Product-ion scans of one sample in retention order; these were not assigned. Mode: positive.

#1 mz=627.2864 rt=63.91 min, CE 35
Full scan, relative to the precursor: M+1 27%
609.357 : 100 / 608.648 : 26 / 551.342 : 11 / 497.255 : 27 / 421.205 : 62 / 403.398 : 45 / 402.792 : 10 / 375.341 : 12 / 335.135 : 22 / 317.295 : 19 / 289.240 : 9 / 275.218 : 24 / 273.155 : 30 / 189.032 : 19

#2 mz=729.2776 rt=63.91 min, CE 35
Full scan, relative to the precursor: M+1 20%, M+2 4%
711.357 : 16 / 710.513 : 6 / 685.385 : 3 / 653.547 : 4 / 599.342 : 100 / 598.472 : 18 / 581.484 : 34 / 580.572 : 7 / 511.265 : 6 / 493.466 : 2 / 471.429 : 23 / 277.282 : 4 / 219.111 : 4

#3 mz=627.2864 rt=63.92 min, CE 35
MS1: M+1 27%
610.257 : 98 / 609.303 : 100 / 498.200 : 19 / 497.333 : 16 / 422.367 : 39 / 421.198 : 71 / 404.338 : 20 / 403.305 : 50 / 335.184 : 27 / 317.234 : 22 / 275.270 : 25 / 273.194 : 23 / 188.998 : 33 / 180.960 : 11

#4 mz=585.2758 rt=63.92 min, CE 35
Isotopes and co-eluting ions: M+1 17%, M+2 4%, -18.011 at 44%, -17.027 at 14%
567.250 : 28 / 566.333 : 5 / 553.409 : 100 / 552.741 : 29 / 519.693 : 3 / 509.479 : 4 / 483.250 : 3 / 455.322 : 26 / 454.558 : 3 / 437.389 : 17 / 436.413 : 3 / 423.312 : 3 / 309.282 : 17 / 277.258 : 10

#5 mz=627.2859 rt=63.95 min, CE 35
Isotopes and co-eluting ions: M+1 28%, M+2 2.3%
609.298 : 100 / 608.540 : 26 / 591.448 : 9 / 551.274 : 11 / 533.375 : 9 / 497.280 : 29 / 421.293 : 49 / 403.362 : 41 / 335.202 : 14 / 317.262 : 15 / 275.203 : 23 / 273.150 : 25 / 188.991 : 20 / 180.953 : 8

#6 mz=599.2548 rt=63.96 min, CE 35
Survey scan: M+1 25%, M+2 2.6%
581.280 : 6 / 567.240 : 100 / 555.402 : 7 / 523.407 : 9 / 505.361 : 3 / 469.310 : 5 / 451.232 : 3 / 437.336 : 4

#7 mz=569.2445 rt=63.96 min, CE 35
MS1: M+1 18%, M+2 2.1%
560.316 : 10 / 551.382 : 100 / 550.332 : 27 / 493.293 : 9 / 475.393 : 18 / 439.309 : 20 / 438.374 : 12 / 421.228 : 58 / 405.351 : 14 / 403.306 : 18 / 389.409 : 14 / 277.113 : 8 / 275.102 : 10 / 273.229 : 9

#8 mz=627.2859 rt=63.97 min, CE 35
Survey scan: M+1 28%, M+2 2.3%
610.301 : 100 / 609.326 : 93 / 498.378 : 18 / 497.311 : 13 / 422.329 : 22 / 421.285 : 52 / 404.306 : 25 / 403.278 : 51 / 335.218 : 19 / 317.189 : 16 / 275.167 : 24 / 274.177 : 13 / 273.098 : 26 / 189.026 : 23

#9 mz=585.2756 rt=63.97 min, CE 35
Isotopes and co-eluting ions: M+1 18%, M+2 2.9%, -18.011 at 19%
575.404 : 2 / 567.149 : 23 / 553.334 : 100 / 552.492 : 19 / 509.558 : 3 / 455.351 : 28 / 454.430 : 4 / 437.262 : 11 / 436.326 : 3 / 423.293 : 4 / 405.229 : 3 / 309.226 : 16 / 277.180 : 12

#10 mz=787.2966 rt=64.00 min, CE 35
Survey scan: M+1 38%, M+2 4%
769.342 : 6 / 711.246 : 9 / 658.392 : 29 / 657.366 : 100 / 639.389 : 4 / 581.270 : 8 / 512.323 : 5 / 511.166 : 29 / 382.200 : 5 / 381.091 : 33 / 363.080 : 13 / 305.065 : 11 / 287.147 : 4 / 277.176 : 10

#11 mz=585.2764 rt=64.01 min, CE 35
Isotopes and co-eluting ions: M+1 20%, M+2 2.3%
567.331 : 13 / 566.455 : 3 / 553.354 : 100 / 552.393 : 14 / 509.283 : 5 / 455.368 : 29 / 454.219 : 4 / 437.392 : 5 / 436.725 : 2 / 423.316 : 4 / 405.426 : 4 / 309.284 : 12 / 277.198 : 10

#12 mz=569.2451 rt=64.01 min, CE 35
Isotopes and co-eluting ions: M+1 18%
551.365 : 100 / 550.318 : 27 / 493.340 : 11 / 475.260 : 12 / 439.322 : 22 / 438.396 : 13 / 421.309 : 55 / 405.333 : 11 / 403.155 : 19 / 389.403 : 17 / 317.308 : 7 / 273.164 : 7 / 235.050 : 8 / 180.984 : 7

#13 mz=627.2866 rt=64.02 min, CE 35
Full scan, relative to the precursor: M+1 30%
610.331 : 79 / 609.303 : 100 / 498.253 : 27 / 497.180 : 18 / 422.215 : 25 / 421.200 : 57 / 404.296 : 27 / 403.283 : 52 / 335.146 : 19 / 317.180 : 16 / 275.188 : 25 / 274.178 : 12 / 273.144 : 20 / 188.989 : 29

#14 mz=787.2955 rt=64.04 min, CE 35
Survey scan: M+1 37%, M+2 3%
769.306 : 6 / 711.309 : 9 / 658.390 : 17 / 657.376 : 100 / 639.433 : 4 / 581.280 : 7 / 512.314 : 5 / 511.168 : 28 / 382.195 : 4 / 381.164 : 29 / 363.087 : 13 / 305.124 : 10 / 287.135 : 5 / 277.248 : 9

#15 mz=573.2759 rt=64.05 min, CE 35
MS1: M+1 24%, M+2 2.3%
555.359 : 7 / 497.449 : 26 / 496.715 : 3 / 443.242 : 65 / 442.440 : 11 / 425.319 : 100 / 424.491 : 13 / 407.269 : 61 / 311.209 : 3 / 263.234 : 7 / 245.243 : 2

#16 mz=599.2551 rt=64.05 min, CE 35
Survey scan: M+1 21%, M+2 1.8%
581.304 : 7 / 567.211 : 100 / 555.302 : 15 / 523.388 : 10 / 505.199 : 2 / 469.248 : 4 / 437.206 : 3

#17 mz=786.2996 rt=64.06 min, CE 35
768.437 : 6 / 710.283 : 9 / 657.447 : 22 / 656.272 : 100 / 580.305 : 8 / 510.196 : 25 / 509.415 : 5 / 492.333 : 5 / 381.197 : 4 / 380.159 : 22 / 362.184 : 12 / 304.056 : 7 / 287.097 : 4 / 277.246 : 8

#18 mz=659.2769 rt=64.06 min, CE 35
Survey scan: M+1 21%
641.428 : 3 / 627.183 : 100 / 615.255 : 27 / 583.426 : 3 / 555.323 : 3 / 511.399 : 19 / 510.552 : 4 / 497.210 : 7 / 478.982 : 2 / 467.404 : 14

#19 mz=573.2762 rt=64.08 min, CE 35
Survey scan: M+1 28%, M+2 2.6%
555.412 : 7 / 554.335 : 2 / 497.377 : 25 / 496.570 : 3 / 443.239 : 65 / 442.459 : 11 / 425.287 : 100 / 424.512 : 15 / 407.329 : 56 / 311.124 : 3 / 295.268 : 2 / 263.256 : 8 / 245.207 : 2

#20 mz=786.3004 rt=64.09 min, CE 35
768.423 : 7 / 710.357 : 9 / 657.406 : 24 / 656.399 : 100 / 655.471 : 12 / 580.349 : 6 / 510.243 : 28 / 509.289 : 4 / 492.355 : 5 / 381.177 : 4 / 380.150 : 23 / 362.321 : 8 / 304.067 : 8 / 277.192 : 9

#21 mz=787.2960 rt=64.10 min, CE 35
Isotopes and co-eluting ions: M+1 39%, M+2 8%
770.347 : 7 / 712.227 : 10 / 659.368 : 39 / 658.387 : 100 / 657.348 : 17 / 582.283 : 7 / 512.262 : 16 / 511.340 : 21 / 382.154 : 17 / 381.185 : 27 / 364.213 : 6 / 363.121 : 10 / 305.112 : 9 / 277.158 : 9

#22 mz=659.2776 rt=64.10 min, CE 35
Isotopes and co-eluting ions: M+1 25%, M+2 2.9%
641.343 : 4 / 627.220 : 100 / 615.257 : 26 / 583.304 : 4 / 555.483 : 4 / 529.166 : 2 / 511.463 : 26 / 510.758 : 11 / 497.247 : 5 / 467.317 : 13

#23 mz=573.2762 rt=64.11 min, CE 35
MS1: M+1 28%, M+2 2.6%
555.359 : 7 / 498.459 : 6 / 497.342 : 24 / 444.215 : 13 / 443.208 : 81 / 426.349 : 18 / 425.274 : 100 / 408.344 : 10 / 407.335 : 46 / 311.202 : 3 / 263.242 : 6

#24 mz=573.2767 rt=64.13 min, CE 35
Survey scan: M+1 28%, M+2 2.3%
555.432 : 6 / 497.254 : 26 / 443.229 : 58 / 442.424 : 9 / 425.235 : 100 / 407.253 : 53 / 311.192 : 3 / 263.179 : 6

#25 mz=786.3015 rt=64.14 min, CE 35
768.355 : 7 / 710.270 : 7 / 657.407 : 23 / 656.383 : 100 / 655.488 : 11 / 580.199 : 6 / 510.237 : 26 / 509.417 : 5 / 381.183 : 7 / 380.152 : 25 / 362.199 : 9 / 305.173 : 5 / 304.062 : 7 / 277.167 : 9

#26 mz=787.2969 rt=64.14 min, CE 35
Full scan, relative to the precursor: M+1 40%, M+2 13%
770.354 : 7 / 712.262 : 9 / 659.384 : 34 / 658.387 : 100 / 657.339 : 16 / 582.335 : 6 / 512.240 : 20 / 511.174 : 23 / 382.161 : 17 / 381.170 : 23 / 364.157 : 7 / 363.171 : 11 / 305.107 : 10 / 277.199 : 7

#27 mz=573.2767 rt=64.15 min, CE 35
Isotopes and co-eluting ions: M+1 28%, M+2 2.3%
555.348 : 6 / 498.313 : 5 / 497.344 : 22 / 444.219 : 11 / 443.229 : 74 / 426.357 : 15 / 425.332 : 100 / 408.363 : 9 / 407.364 : 41 / 311.189 : 3 / 263.228 : 6

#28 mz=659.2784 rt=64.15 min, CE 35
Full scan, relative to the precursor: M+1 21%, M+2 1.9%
641.374 : 5 / 627.189 : 100 / 615.275 : 21 / 614.643 : 4 / 599.255 : 2 / 583.380 : 13 / 555.417 : 4 / 529.309 : 5 / 511.307 : 92 / 510.328 : 6 / 497.212 : 7 / 493.128 : 3 / 467.271 : 11 / 311.160 : 3

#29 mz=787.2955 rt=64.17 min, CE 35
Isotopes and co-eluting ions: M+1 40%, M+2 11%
769.458 : 6 / 711.326 : 9 / 657.396 : 100 / 656.518 : 31 / 581.293 : 7 / 511.321 : 26 / 510.214 : 7 / 381.220 : 30 / 380.132 : 7 / 363.241 : 11 / 362.357 : 4 / 305.081 : 10 / 287.135 : 7 / 277.227 : 12

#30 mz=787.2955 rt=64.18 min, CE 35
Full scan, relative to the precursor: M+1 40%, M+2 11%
770.274 : 7 / 712.272 : 12 / 659.362 : 41 / 658.388 : 100 / 657.555 : 28 / 582.243 : 8 / 512.284 : 23 / 511.344 : 20 / 382.139 : 18 / 381.145 : 27 / 364.216 : 7 / 363.153 : 12 / 305.056 : 8 / 277.150 : 9

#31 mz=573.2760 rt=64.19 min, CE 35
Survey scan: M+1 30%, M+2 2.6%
555.326 : 6 / 498.418 : 6 / 497.355 : 21 / 444.289 : 13 / 443.204 : 77 / 426.293 : 18 / 425.300 : 100 / 408.348 : 10 / 407.309 : 44 / 311.087 : 3 / 263.178 : 5

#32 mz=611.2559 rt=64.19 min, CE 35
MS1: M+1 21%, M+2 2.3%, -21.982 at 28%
593.231 : 24 / 575.480 : 6 / 567.443 : 9 / 535.319 : 100 / 534.418 : 7 / 517.314 : 3 / 507.471 : 4 / 489.244 : 5 / 463.304 : 23 / 431.350 : 7 / 377.242 : 5 / 359.351 : 11 / 319.362 : 4 / 301.149 : 6

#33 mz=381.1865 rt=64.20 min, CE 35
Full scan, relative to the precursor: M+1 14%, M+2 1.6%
363.337 : 92 / 351.321 : 6 / 317.328 : 12 / 306.976 : 9 / 293.187 : 9 / 275.263 : 61 / 273.211 : 15 / 264.196 : 5 / 259.208 : 7 / 247.221 : 6 / 241.221 : 100 / 200.910 : 6 / 143.062 : 6 / 122.970 : 23

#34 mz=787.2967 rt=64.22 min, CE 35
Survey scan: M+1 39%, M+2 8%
769.355 : 5 / 711.399 : 9 / 657.405 : 100 / 656.536 : 28 / 639.486 : 5 / 581.293 : 9 / 511.248 : 24 / 510.221 : 6 / 381.156 : 28 / 380.145 : 7 / 363.251 : 12 / 305.211 : 9 / 287.198 : 6 / 277.273 : 11

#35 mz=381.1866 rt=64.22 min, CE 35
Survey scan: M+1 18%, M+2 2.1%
363.235 : 100 / 349.367 : 10 / 335.417 : 7 / 319.255 : 5 / 317.303 : 8 / 275.186 : 59 / 273.215 : 18 / 259.251 : 7 / 241.210 : 92 / 200.999 : 7 / 176.972 : 5 / 143.088 : 6 / 128.986 : 10 / 122.955 : 23

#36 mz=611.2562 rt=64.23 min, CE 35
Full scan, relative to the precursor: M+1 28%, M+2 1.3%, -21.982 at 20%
593.362 : 20 / 575.383 : 8 / 567.384 : 8 / 535.216 : 100 / 507.315 : 6 / 491.340 : 3 / 489.190 : 4 / 463.413 : 18 / 462.730 : 3 / 431.267 : 9 / 377.327 : 5 / 359.296 : 10 / 319.320 : 4 / 301.267 : 6

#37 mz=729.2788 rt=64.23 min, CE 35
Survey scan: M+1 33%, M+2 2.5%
711.327 : 3 / 600.362 : 24 / 599.344 : 100 / 582.336 : 4 / 581.325 : 19 / 529.294 : 6 / 399.240 : 3 / 271.191 : 4

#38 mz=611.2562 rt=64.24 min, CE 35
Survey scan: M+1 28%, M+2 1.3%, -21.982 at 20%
594.353 : 13 / 593.366 : 23 / 575.280 : 7 / 568.383 : 6 / 567.259 : 8 / 536.288 : 58 / 535.339 : 100 / 464.298 : 11 / 463.316 : 23 / 431.251 : 12 / 377.250 : 6 / 360.324 : 5 / 359.306 : 11 / 301.147 : 9

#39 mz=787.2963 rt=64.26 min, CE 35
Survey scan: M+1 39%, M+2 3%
769.453 : 5 / 711.323 : 9 / 657.396 : 100 / 656.490 : 27 / 639.399 : 5 / 581.291 : 8 / 511.237 : 25 / 510.230 : 7 / 381.105 : 24 / 380.160 : 8 / 363.163 : 12 / 305.167 : 8 / 287.137 : 5 / 277.201 : 10

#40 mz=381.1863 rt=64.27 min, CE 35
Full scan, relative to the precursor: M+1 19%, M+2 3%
363.273 : 69 / 349.398 : 7 / 335.193 : 10 / 317.337 : 9 / 275.165 : 74 / 273.192 : 27 / 259.197 : 5 / 241.142 : 100 / 176.926 : 5 / 159.054 : 4 / 143.081 : 5 / 130.931 : 4 / 128.918 : 13 / 122.937 : 28

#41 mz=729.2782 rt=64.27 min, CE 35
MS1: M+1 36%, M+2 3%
711.417 : 3 / 599.330 : 100 / 598.478 : 18 / 581.380 : 20 / 580.409 : 3 / 529.294 : 4 / 399.381 : 2 / 271.337 : 3

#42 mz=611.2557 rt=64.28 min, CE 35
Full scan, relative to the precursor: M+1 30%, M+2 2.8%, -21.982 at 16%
593.322 : 23 / 575.391 : 7 / 567.441 : 9 / 535.318 : 100 / 534.497 : 13 / 507.403 : 8 / 491.376 : 3 / 489.175 : 5 / 463.305 : 22 / 431.367 : 10 / 377.343 : 7 / 359.286 : 14 / 319.264 : 4 / 301.265 : 8

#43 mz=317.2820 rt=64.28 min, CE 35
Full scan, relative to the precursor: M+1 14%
299.259 : 100 / 281.282 : 64 / 269.332 : 3 / 263.297 : 8 / 245.299 : 3 / 233.288 : 2

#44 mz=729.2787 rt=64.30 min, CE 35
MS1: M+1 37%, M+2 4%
711.455 : 3 / 599.374 : 100 / 598.568 : 21 / 581.370 : 19 / 580.579 : 5 / 529.278 : 5 / 399.322 : 3 / 271.213 : 3

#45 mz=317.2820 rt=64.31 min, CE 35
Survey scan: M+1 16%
299.222 : 100 / 281.262 : 67 / 263.276 : 9 / 123.106 : 2

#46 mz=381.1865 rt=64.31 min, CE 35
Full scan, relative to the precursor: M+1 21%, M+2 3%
364.318 : 100 / 363.204 : 21 / 349.424 : 12 / 337.982 : 7 / 317.239 : 17 / 297.274 : 7 / 276.325 : 28 / 274.123 : 16 / 243.213 : 7 / 242.099 : 73 / 236.104 : 9 / 227.006 : 6 / 140.836 : 10 / 123.023 : 14

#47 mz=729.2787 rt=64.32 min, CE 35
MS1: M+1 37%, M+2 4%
711.288 : 3 / 600.290 : 19 / 599.317 : 100 / 582.348 : 3 / 581.336 : 19 / 529.297 : 5 / 399.234 : 3 / 271.167 : 3

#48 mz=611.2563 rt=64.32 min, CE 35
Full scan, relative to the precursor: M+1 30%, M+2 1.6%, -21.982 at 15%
594.367 : 9 / 593.329 : 23 / 576.425 : 4 / 575.315 : 7 / 567.371 : 9 / 536.286 : 40 / 535.293 : 100 / 507.310 : 4 / 464.393 : 8 / 463.279 : 21 / 431.286 : 11 / 377.282 : 5 / 359.238 : 10 / 301.234 : 7

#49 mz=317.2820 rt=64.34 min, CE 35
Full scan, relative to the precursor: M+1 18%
299.248 : 100 / 281.303 : 67 / 269.326 : 3 / 251.279 : 4

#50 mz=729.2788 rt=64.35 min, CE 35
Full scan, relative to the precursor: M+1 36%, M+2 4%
711.341 : 3 / 599.333 : 100 / 598.491 : 18 / 581.374 : 19 / 580.327 : 2 / 529.400 : 5 / 399.314 : 3 / 271.191 : 3

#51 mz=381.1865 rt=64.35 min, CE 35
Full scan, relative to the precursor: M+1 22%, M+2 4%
364.263 : 100 / 349.383 : 13 / 338.316 : 6 / 335.386 : 16 / 326.308 : 8 / 323.299 : 7 / 308.313 : 5 / 276.189 : 44 / 274.215 : 15 / 242.210 : 50 / 225.167 : 5 / 177.001 : 13 / 128.883 : 5 / 122.943 : 13

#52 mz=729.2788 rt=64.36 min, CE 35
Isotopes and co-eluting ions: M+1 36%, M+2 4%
711.280 : 3 / 600.318 : 19 / 599.302 : 100 / 582.446 : 4 / 581.340 : 19 / 529.376 : 5 / 399.263 : 3 / 271.202 : 3

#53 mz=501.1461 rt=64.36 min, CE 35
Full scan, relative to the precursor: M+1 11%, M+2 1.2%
483.435 : 55 / 482.689 : 100 / 479.259 : 6 / 474.120 : 11 / 473.128 : 8 / 447.045 : 9 / 427.197 : 10 / 399.454 : 6 / 358.424 : 6 / 338.981 : 80 / 320.827 : 56 / 303.081 : 12 / 302.348 : 6 / 212.928 : 6

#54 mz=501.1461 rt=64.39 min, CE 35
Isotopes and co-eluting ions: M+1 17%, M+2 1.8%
483.699 : 14 / 482.997 : 100 / 466.687 : 8 / 465.296 : 34 / 453.373 : 12 / 441.221 : 9 / 339.002 : 41 / 324.751 : 19 / 320.877 : 52 / 318.722 : 10 / 313.318 : 8 / 289.271 : 7 / 283.257 : 10 / 162.952 : 32

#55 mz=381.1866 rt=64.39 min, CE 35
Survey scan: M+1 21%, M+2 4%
364.254 : 100 / 363.349 : 25 / 349.391 : 11 / 339.967 : 8 / 336.253 : 14 / 317.952 : 5 / 310.360 : 5 / 293.129 : 6 / 289.332 : 6 / 276.272 : 53 / 242.106 : 71 / 241.057 : 30 / 181.193 : 6 / 149.016 : 6

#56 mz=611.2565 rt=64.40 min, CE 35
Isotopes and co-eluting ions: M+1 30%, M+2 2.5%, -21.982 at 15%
594.363 : 10 / 593.307 : 24 / 575.314 : 6 / 567.390 : 8 / 536.266 : 43 / 535.307 : 100 / 507.286 : 5 / 464.302 : 9 / 463.263 : 23 / 432.273 : 5 / 431.235 : 10 / 377.283 : 5 / 359.228 : 10 / 301.185 : 8

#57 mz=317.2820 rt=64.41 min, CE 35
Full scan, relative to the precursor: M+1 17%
300.279 : 33 / 299.312 : 100 / 282.291 : 22 / 281.337 : 64 / 269.307 : 2 / 263.286 : 9 / 251.298 : 4

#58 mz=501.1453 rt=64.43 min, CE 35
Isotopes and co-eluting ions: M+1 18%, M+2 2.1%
492.349 : 7 / 482.935 : 100 / 478.537 : 10 / 465.430 : 11 / 464.796 : 5 / 457.339 : 6 / 439.517 : 7 / 371.196 : 7 / 338.832 : 72 / 324.964 : 54 / 320.913 : 67 / 303.103 : 36 / 285.231 : 5 / 162.874 : 24

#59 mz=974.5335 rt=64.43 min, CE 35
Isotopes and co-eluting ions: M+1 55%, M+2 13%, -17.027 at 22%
952.720 : 52 / 914.281 : 70 / 895.161 : 100 / 691.111 : 61 / 441.259 : 62

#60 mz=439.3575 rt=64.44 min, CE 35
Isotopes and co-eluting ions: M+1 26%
421.212 : 13 / 379.154 : 6 / 261.230 : 5 / 249.169 : 12 / 247.099 : 8 / 245.248 : 7 / 231.230 : 5 / 217.257 : 14 / 205.244 : 6 / 203.227 : 33 / 201.115 : 9 / 191.107 : 100 / 189.191 : 4 / 175.118 : 5

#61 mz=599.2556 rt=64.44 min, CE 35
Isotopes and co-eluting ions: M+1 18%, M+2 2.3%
581.480 : 4 / 567.214 : 55 / 555.366 : 100 / 554.244 : 6 / 537.343 : 4 / 523.451 : 25 / 522.844 : 7 / 505.237 : 3 / 479.395 : 3 / 469.480 : 5 / 451.351 : 2 / 437.311 : 4 / 365.241 : 11

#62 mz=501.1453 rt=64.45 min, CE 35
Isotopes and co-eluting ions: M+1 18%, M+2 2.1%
492.855 : 24 / 484.253 : 44 / 483.514 : 100 / 471.746 : 15 / 457.465 : 33 / 430.155 : 16 / 420.793 : 26 / 397.078 : 31 / 340.214 : 22 / 338.665 : 30 / 325.981 : 14 / 321.991 : 21 / 321.328 : 35 / 163.864 : 18

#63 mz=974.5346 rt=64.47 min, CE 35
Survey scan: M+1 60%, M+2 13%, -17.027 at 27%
956.652 : 79 / 955.799 : 55 / 928.123 : 55 / 913.554 : 40 / 872.596 : 89 / 794.361 : 99 / 775.587 : 100 / 767.750 : 35 / 650.976 : 60 / 549.301 : 27 / 531.093 : 55 / 403.141 : 89 / 369.297 : 45

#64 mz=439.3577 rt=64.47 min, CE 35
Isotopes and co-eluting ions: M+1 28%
421.454 : 14 / 393.419 : 33 / 261.228 : 5 / 249.155 : 14 / 247.127 : 7 / 245.212 : 7 / 231.230 : 7 / 217.144 : 15 / 205.123 : 6 / 203.183 : 35 / 201.163 : 10 / 191.108 : 100 / 189.118 : 4 / 135.098 : 4

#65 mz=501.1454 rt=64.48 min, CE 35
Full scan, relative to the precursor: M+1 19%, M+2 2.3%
492.798 : 17 / 484.107 : 100 / 483.263 : 80 / 469.896 : 13 / 463.288 : 20 / 441.234 : 19 / 340.153 : 31 / 339.249 : 23 / 326.047 : 25 / 322.126 : 37 / 321.261 : 25 / 303.289 : 17 / 277.031 : 16 / 162.875 : 35

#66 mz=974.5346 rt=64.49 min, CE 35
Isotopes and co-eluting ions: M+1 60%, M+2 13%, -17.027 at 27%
958.935 : 30 / 957.226 : 100 / 947.477 : 16 / 899.712 : 15 / 897.019 : 35 / 717.483 : 58

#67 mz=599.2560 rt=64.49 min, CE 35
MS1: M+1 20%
581.257 : 6 / 567.235 : 86 / 563.422 : 2 / 555.373 : 100 / 537.369 : 4 / 523.421 : 29 / 522.233 : 2 / 479.320 : 4 / 469.342 : 6 / 453.319 : 3 / 451.359 : 3 / 437.257 : 6 / 383.160 : 2 / 365.253 : 27

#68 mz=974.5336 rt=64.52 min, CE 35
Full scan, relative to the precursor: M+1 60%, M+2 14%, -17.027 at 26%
958.493 : 65 / 956.438 : 60 / 844.193 : 46 / 795.242 : 61 / 777.687 : 100 / 613.003 : 46 / 460.839 : 46 / 404.834 : 51

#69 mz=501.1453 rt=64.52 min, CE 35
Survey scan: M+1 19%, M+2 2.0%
493.475 : 25 / 484.246 : 100 / 483.441 : 73 / 479.783 : 36 / 474.505 : 19 / 464.532 : 35 / 450.316 : 22 / 439.077 : 17 / 340.181 : 21 / 339.172 : 37 / 326.198 : 19 / 321.909 : 67 / 321.059 : 39 / 162.907 : 28

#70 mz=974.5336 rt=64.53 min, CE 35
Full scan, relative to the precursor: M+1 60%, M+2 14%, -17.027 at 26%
957.509 : 100 / 937.945 : 66 / 845.564 : 24 / 827.192 : 37 / 813.495 : 37 / 665.715 : 27 / 583.645 : 33 / 540.706 : 35 / 459.305 : 21

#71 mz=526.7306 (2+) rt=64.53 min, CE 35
518.319 : 24 / 509.449 : 100 / 508.464 : 49 / 491.097 : 15 / 483.534 : 24 / 462.326 : 34 / 452.658 : 33 / 397.107 : 74 / 365.167 : 46 / 353.982 : 19 / 347.369 : 33 / 311.347 : 16 / 287.234 : 16 / 235.533 : 16

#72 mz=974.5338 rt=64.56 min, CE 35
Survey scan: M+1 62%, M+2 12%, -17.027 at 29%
957.151 : 100 / 930.941 : 50 / 897.335 : 83 / 844.540 : 40 / 807.466 : 47 / 781.033 : 86 / 764.314 : 64 / 688.230 : 84 / 675.931 : 54 / 665.193 : 33 / 522.991 : 29 / 413.091 : 36 / 379.246 : 33

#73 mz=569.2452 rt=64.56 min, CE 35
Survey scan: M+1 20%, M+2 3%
551.315 : 43 / 550.497 : 11 / 493.297 : 22 / 492.247 : 2 / 439.273 : 100 / 438.261 : 10 / 421.206 : 20 / 405.340 : 3 / 403.290 : 7 / 389.214 : 4 / 335.214 : 2 / 317.254 : 3 / 271.073 : 4 / 259.283 : 2

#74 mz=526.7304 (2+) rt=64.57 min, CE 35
652.329 : 28 / 509.386 : 89 / 508.267 : 96 / 481.734 : 19 / 465.353 : 20 / 462.090 : 19 / 452.936 : 52 / 437.237 : 31 / 397.232 : 100 / 364.978 : 50 / 347.154 : 25 / 337.643 : 16 / 275.212 : 28 / 163.034 : 16

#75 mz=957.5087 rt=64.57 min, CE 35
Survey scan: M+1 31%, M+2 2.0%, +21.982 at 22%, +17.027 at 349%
941.012 : 31 / 912.272 : 100 / 908.468 : 55 / 866.497 : 31 / 833.754 : 41 / 759.250 : 35 / 615.262 : 31 / 543.128 : 38 / 508.475 : 34 / 507.373 : 62 / 500.067 : 35

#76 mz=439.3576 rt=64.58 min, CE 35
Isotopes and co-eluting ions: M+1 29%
430.943 : 44 / 422.241 : 44 / 402.220 : 13 / 394.474 : 51 / 375.775 : 16 / 374.948 : 37 / 366.023 : 61 / 250.162 : 13 / 217.253 : 16 / 204.159 : 26 / 203.221 : 44 / 202.176 : 12 / 192.145 : 69 / 191.064 : 100

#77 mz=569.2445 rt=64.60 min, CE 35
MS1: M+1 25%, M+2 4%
551.359 : 33 / 550.746 : 15 / 493.353 : 25 / 492.318 : 4 / 475.247 : 3 / 439.239 : 100 / 438.410 : 15 / 421.339 : 19 / 405.296 : 3 / 403.347 : 5 / 389.359 : 4 / 335.159 : 4 / 291.160 : 3 / 259.183 : 3

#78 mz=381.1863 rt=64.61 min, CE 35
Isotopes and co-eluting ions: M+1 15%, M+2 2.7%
363.290 : 100 / 362.342 : 16 / 335.310 : 39 / 321.272 : 11 / 317.203 : 7 / 293.261 : 10 / 281.312 : 7 / 277.216 : 9 / 275.139 : 36 / 265.205 : 7 / 241.215 : 40 / 219.087 : 12 / 201.022 : 10 / 122.936 : 14

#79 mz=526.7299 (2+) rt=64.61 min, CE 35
518.062 : 19 / 509.328 : 100 / 508.327 : 35 / 505.567 : 17 / 495.463 : 59 / 481.344 : 29 / 467.360 : 42 / 462.024 : 77 / 453.087 : 89 / 437.379 : 18 / 397.290 : 46 / 373.678 : 22 / 365.261 : 66 / 259.407 : 17

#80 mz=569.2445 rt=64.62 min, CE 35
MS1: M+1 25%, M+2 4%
553.308 : 14 / 552.296 : 15 / 495.354 : 16 / 494.439 : 7 / 441.224 : 100 / 440.251 : 31 / 439.232 : 7 / 423.384 : 14 / 422.406 : 7 / 337.202 : 3 / 293.289 : 8 / 261.258 : 3

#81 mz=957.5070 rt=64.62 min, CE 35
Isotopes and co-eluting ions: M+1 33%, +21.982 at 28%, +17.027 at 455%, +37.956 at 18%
939.338 : 100 / 938.515 : 25 / 921.461 : 41 / 895.487 : 42 / 851.731 : 23 / 827.484 : 32 / 790.951 : 42 / 753.654 : 44 / 751.599 : 42 / 749.690 : 22 / 732.131 : 18 / 559.091 : 44 / 405.278 : 30 / 359.297 : 22

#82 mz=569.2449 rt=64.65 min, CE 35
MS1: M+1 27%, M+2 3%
551.317 : 40 / 550.502 : 10 / 493.326 : 24 / 492.365 : 3 / 475.269 : 6 / 439.250 : 100 / 438.362 : 16 / 421.317 : 21 / 420.321 : 3 / 403.433 : 3 / 389.287 : 3 / 335.173 : 4 / 271.103 : 4 / 259.186 : 3

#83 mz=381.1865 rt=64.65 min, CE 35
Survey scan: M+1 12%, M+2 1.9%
371.655 : 7 / 363.353 : 100 / 335.242 : 78 / 321.282 : 9 / 311.048 : 9 / 293.293 : 17 / 277.271 : 10 / 275.251 : 39 / 273.150 : 18 / 263.137 : 13 / 241.245 : 49 / 218.991 : 33 / 201.023 : 19 / 123.062 : 10

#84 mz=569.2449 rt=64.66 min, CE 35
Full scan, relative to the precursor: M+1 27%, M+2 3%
553.259 : 19 / 552.284 : 19 / 495.362 : 22 / 494.471 : 9 / 441.269 : 100 / 440.418 : 53 / 439.416 : 13 / 423.332 : 34 / 422.285 : 9 / 421.252 : 2 / 337.286 : 3 / 293.217 : 11 / 261.250 : 4

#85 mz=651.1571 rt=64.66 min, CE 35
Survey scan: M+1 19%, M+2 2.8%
565.153 : 6 / 519.215 : 72 / 501.242 : 2 / 475.018 : 3 / 433.107 : 5 / 403.223 : 3 / 271.095 : 100

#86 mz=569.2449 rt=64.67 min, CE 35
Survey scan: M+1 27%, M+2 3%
552.305 : 11 / 551.321 : 39 / 494.348 : 6 / 493.292 : 19 / 441.361 : 2 / 440.308 : 32 / 439.233 : 100 / 422.303 : 9 / 421.261 : 18 / 403.292 : 4 / 389.285 : 3 / 335.245 : 3 / 291.243 : 2 / 259.299 : 3

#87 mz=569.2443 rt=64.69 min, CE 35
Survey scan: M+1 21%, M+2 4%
553.349 : 22 / 552.283 : 19 / 495.358 : 17 / 494.249 : 9 / 441.262 : 100 / 440.243 : 40 / 439.198 : 7 / 423.292 : 56 / 422.433 : 15 / 421.357 : 2 / 405.345 : 3 / 337.214 : 4 / 293.251 : 9 / 261.184 : 3

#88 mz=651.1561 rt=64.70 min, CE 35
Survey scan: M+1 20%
633.338 : 3 / 565.075 : 5 / 519.130 : 72 / 475.170 : 3 / 433.204 : 5 / 403.267 : 4 / 271.087 : 100

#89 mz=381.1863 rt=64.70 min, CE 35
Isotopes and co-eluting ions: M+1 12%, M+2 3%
363.277 : 100 / 362.389 : 40 / 335.275 : 59 / 295.177 : 9 / 293.247 : 10 / 275.269 : 33 / 273.138 : 9 / 265.234 : 7 / 251.276 : 7 / 240.942 : 34 / 219.025 : 10 / 208.053 : 19 / 207.058 : 23 / 201.097 : 16

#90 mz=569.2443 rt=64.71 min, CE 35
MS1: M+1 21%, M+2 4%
560.362 : 5 / 552.244 : 15 / 551.292 : 52 / 494.365 : 8 / 493.266 : 20 / 440.285 : 32 / 439.217 : 100 / 422.340 : 14 / 421.263 : 25 / 403.336 : 4 / 389.262 : 5 / 335.241 : 4 / 259.231 : 6 / 181.064 : 3

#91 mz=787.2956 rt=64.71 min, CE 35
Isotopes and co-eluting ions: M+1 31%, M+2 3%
769.328 : 9 / 711.402 : 9 / 657.364 : 100 / 656.483 : 18 / 639.410 : 14 / 581.365 : 7 / 563.343 : 3 / 511.234 : 12 / 510.252 : 4 / 381.087 : 20 / 363.164 : 8 / 362.087 : 3 / 305.158 : 10 / 287.174 : 4

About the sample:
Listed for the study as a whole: Petroselinum crispum, blank sample
Acquired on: LTQ-FT (Thermo Fisher Scientific)
This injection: treatment: cultivation shelf grown, 15N labeled; organism: Petroselinum crispum; cultivar: Paramount; tissue: root
Study: LC-MS analysis of parsley
